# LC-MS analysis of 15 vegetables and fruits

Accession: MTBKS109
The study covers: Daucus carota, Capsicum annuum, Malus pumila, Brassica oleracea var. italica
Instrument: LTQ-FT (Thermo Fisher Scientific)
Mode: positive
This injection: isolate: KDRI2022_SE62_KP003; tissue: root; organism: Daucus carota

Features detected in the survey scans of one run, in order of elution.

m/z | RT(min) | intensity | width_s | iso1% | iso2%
436.217 | 39.88 | 9.3e3 | 41 | - | -
472.157 | 39.94 | 3.4e4 | 30 | - | -
519.217 | 39.94 | 3.3e4 | 17 | - | -
378.175 | 39.94 | 2.7e4 | 17 | - | -
343.138 | 39.94 | 2.5e4 | 17 | - | -
361.149 | 39.94 | 2.4e4 | 24 | - | -
308.090 | 39.94 | 1.9e4 | 30 | - | -
473.138 | 39.94 | 1.6e4 | 20 | - | -
536.198 | 40.02 | 2.0e4 | 29 | - | -
287.221 | 40.02 | 1.0e4 | 107 | - | -
452.213 | 40.02 | 6.0e3 | 26 | - | -
363.164 | 40.09 | 3.0e4 | 16 | - | -
425.201 | 40.09 | 2.6e4 | 33 | - | -
482.258 | 40.09 | 1.8e4 | 16 | - | -
463.157 | 40.09 | 1.5e4 | 26 | - | -
457.170 | 40.09 | 1.3e4 | 24 | - | -
670.703 | 40.09 | 9.8e3 | 25 | - | -
845.080 | 40.09 | 9.2e3 | 41 | - | -
442.229 | 40.09 | 8.4e3 | 29 | - | -
457.097 | 40.16 | 3.4e4 | 27 | - | -
750.203 | 40.16 | 2.2e4 | 94 | - | -
447.183 | 40.16 | 1.5e4 | 22 | - | -
479.078 | 40.16 | 1.5e4 | 32 | - | -
442.226 | 40.16 | 1.3e4 | 37 | - | -
163.060 | 40.16 | 9.8e3 | 126 | - | -
470.261 | 40.16 | 7.3e3 | 17 | - | -
480.244 | 40.16 | 6.0e3 | 24 | - | -
476.306 | 40.22 | 4.0e4 | 16 | - | -
495.052 | 40.22 | 2.6e4 | 29 | - | -
391.099 | 40.22 | 9.7e3 | 21 | - | -
586.344 | 40.31 | 5.0e4 | 16 | 64 | -
335.133 | 40.31 | 3.6e4 | 21 | - | -
210.076 | 40.31 | 2.0e4 | 15 | - | -
959.679 | 40.31 | 1.2e4 | 18 | - | -
260.113 | 40.38 | 5.1e4 | 22 | - | -
519.218 | 40.38 | 4.8e4 | 17 | - | -
357.118 | 40.38 | 4.7e4 | 17 | - | -
541.132 | 40.38 | 4.7e4 | 20 | - | -
525.157 | 40.38 | 3.7e4 | 20 | - | -
673.219 | 40.38 | 3.1e4 | 67 | - | -
